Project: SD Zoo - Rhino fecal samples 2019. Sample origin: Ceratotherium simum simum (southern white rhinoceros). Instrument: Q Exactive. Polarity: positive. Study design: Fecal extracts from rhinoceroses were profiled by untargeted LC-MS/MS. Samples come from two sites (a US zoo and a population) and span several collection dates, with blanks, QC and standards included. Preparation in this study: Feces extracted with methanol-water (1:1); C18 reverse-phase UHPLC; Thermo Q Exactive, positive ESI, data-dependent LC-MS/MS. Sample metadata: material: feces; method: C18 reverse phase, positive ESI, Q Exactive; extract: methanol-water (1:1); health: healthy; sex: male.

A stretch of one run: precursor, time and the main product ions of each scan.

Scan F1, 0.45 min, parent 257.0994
70.0656;17 | 84.0807;8 | 101.0599;8 | 115.0459;7
128.0705;12 | 140.0686;16 | 167.0155;7 | 239.0888;11
240.1618;8 | 257.0988;100

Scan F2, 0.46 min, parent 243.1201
70.0654;6 | 84.0810;5 | 86.0965;5 | 87.0440;4
100.0761;4 | 127.0499;7 | 143.0532;3 | 243.1187;100

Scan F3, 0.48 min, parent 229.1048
70.0653;18 | 72.0811;8 | 84.0807;7 | 86.0964;13
101.0593;6 | 138.0920;8 | 140.0703;7 | 145.0642;7
170.0213;11 | 229.1039;100

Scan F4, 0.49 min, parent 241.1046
84.0806;4 | 98.0590;3 | 101.0589;4 | 152.0698;6
177.0543;3 | 195.0276;3 | 222.1109;5 | 223.0570;5
224.0909;4 | 241.1028;100

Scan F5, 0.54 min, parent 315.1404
67.8993;6 | 71.8854;6 | 188.9993;8 | 283.1276;13
315.1405;100

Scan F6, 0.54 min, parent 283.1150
72.0812;6 | 123.0444;5 | 266.1047;5 | 283.1153;100

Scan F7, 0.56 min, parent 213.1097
72.0811;14 | 84.9596;20 | 85.0287;10 | 86.0964;17
95.0492;9 | 98.9836;7 | 167.0336;9 | 167.0705;10
195.0625;10 | 213.1089;100

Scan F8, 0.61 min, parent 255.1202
84.0810;6 | 95.0857;6 | 165.9866;6 | 231.7727;6
236.1297;8 | 248.8077;7 | 255.1189;100

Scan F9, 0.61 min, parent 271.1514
74.9302;6 | 84.0811;7 | 128.1064;8 | 132.0721;7
271.1512;100

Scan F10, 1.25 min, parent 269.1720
53.0286;6 | 94.9531;7 | 105.8740;8 | 137.9614;7
148.8935;7 | 269.1719;100

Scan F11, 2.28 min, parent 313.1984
52.0673;5 | 123.0438;8 | 267.0630;7 | 267.1059;9
313.1982;100

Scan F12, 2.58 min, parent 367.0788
183.8894;31 | 278.8597;31 | 367.0771;100

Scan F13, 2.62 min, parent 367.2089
57.9878;5 | 115.1478;5 | 253.1157;5 | 367.2091;100

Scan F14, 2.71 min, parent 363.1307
175.9037;6 | 349.8732;5 | 363.1320;100

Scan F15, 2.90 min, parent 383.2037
54.8997;4 | 260.8070;5 | 365.1933;12 | 383.2021;100

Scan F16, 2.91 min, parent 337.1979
67.0139;4 | 106.9218;5 | 319.1503;6 | 337.1983;100

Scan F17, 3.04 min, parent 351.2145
74.0000;4 | 89.0602;5 | 107.0860;5 | 167.1895;5
265.7390;5 | 333.1689;6 | 351.2148;100

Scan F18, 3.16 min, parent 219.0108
56.9652;6 | 145.0653;6 | 159.0805;7 | 159.1165;9
161.0598;7 | 173.0597;9 | 173.1328;5 | 176.9994;6
177.0907;11 | 219.0110;100

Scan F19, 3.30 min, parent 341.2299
62.9747;4 | 95.0854;8 | 107.0494;6 | 123.0422;5
158.0837;5 | 331.8360;5 | 341.2296;100

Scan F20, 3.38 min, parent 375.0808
71.0784;3 | 331.0914;26 | 339.0586;10 | 357.0710;10
375.0809;100

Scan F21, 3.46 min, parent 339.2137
121.1015;10 | 205.7634;7 | 209.0783;10 | 321.1671;8
339.2153;100

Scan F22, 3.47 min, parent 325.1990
81.0700;12 | 107.0862;9 | 109.1011;8 | 135.9803;7
148.0458;6 | 163.1110;8 | 200.2551;7 | 260.1651;17
325.1984;100

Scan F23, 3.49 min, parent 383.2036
53.9128;4 | 307.2808;5 | 365.1936;12 | 383.2010;100

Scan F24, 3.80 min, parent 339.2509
95.0490;8 | 109.1012;9 | 119.0166;6 | 122.8801;8
209.0783;11 | 339.2503;100

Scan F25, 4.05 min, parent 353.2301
84.1106;7 | 123.0420;7 | 131.0851;7 | 161.1860;7
173.1281;7 | 353.2296;100

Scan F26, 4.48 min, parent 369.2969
58.9964;5 | 60.9018;3 | 85.1023;4 | 107.0850;5
125.0975;4 | 209.0779;13 | 283.8199;4 | 363.2629;5
369.2976;100

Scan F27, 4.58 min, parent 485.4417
69.0700;5 | 72.0811;7 | 90.0913;6 | 114.1026;9
263.7040;4 | 315.8179;5 | 362.3419;12 | 373.0292;5
420.7401;5 | 485.4429;100

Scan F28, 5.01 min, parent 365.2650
83.0685;5 | 121.1582;6 | 185.8472;6 | 356.6649;8
365.2663;100

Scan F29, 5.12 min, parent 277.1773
79.0545;7 | 81.0700;13 | 93.0697;9 | 95.0855;6
107.0854;12 | 121.1008;8 | 135.1164;9 | 137.0596;7
230.9567;7 | 277.1772;100

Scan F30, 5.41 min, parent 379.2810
66.9292;6 | 93.0700;7 | 95.0851;8 | 109.1012;15
113.0587;6 | 154.8257;6 | 379.2839;100

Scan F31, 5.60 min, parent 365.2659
58.0065;5 | 90.1078;7 | 142.8768;6 | 365.2668;100

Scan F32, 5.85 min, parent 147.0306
64.9276;2 | 97.0075;5 | 122.0191;7 | 123.9643;16
124.0148;100 | 142.0254;13 | 147.0310;3

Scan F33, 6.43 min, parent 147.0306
64.9276;6 | 97.0075;4 | 105.0698;2 | 119.0857;3
122.0194;5 | 123.9642;25 | 124.0148;100 | 142.0254;13
147.0308;5

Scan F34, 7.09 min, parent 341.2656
67.0546;3 | 86.0603;5 | 93.9719;3 | 123.0417;8
209.0791;4 | 211.0934;4 | 277.9601;3 | 341.2664;100

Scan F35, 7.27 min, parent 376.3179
57.0703;5 | 68.0602;4 | 69.0703;6 | 71.0857;5
85.1011;5 | 89.0596;10 | 133.0866;7 | 197.1323;4
250.1698;5 | 376.3175;100

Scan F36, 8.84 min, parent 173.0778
66.5215;5 | 113.5107;5 | 148.2507;5 | 160.2705;6
173.0788;100

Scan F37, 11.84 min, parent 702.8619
90.9766;51 | 158.9640;64 | 226.9514;100 | 279.1700;3
294.9392;3 | 362.9255;11 | 364.2019;2 | 430.9119;3
471.3105;2

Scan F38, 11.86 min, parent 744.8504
64.9777;55 | 90.9764;8 | 91.8701;5 | 117.0917;4
179.1981;4 | 200.9520;100 | 226.9528;4 | 318.9409;4
336.9265;21 | 404.9119;7

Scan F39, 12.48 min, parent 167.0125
84.9598;100 | 101.9394;7 | 102.9700;23 | 116.9655;6
120.9810;6 | 125.9640;8 | 126.9720;11 | 142.9668;41
143.9667;14
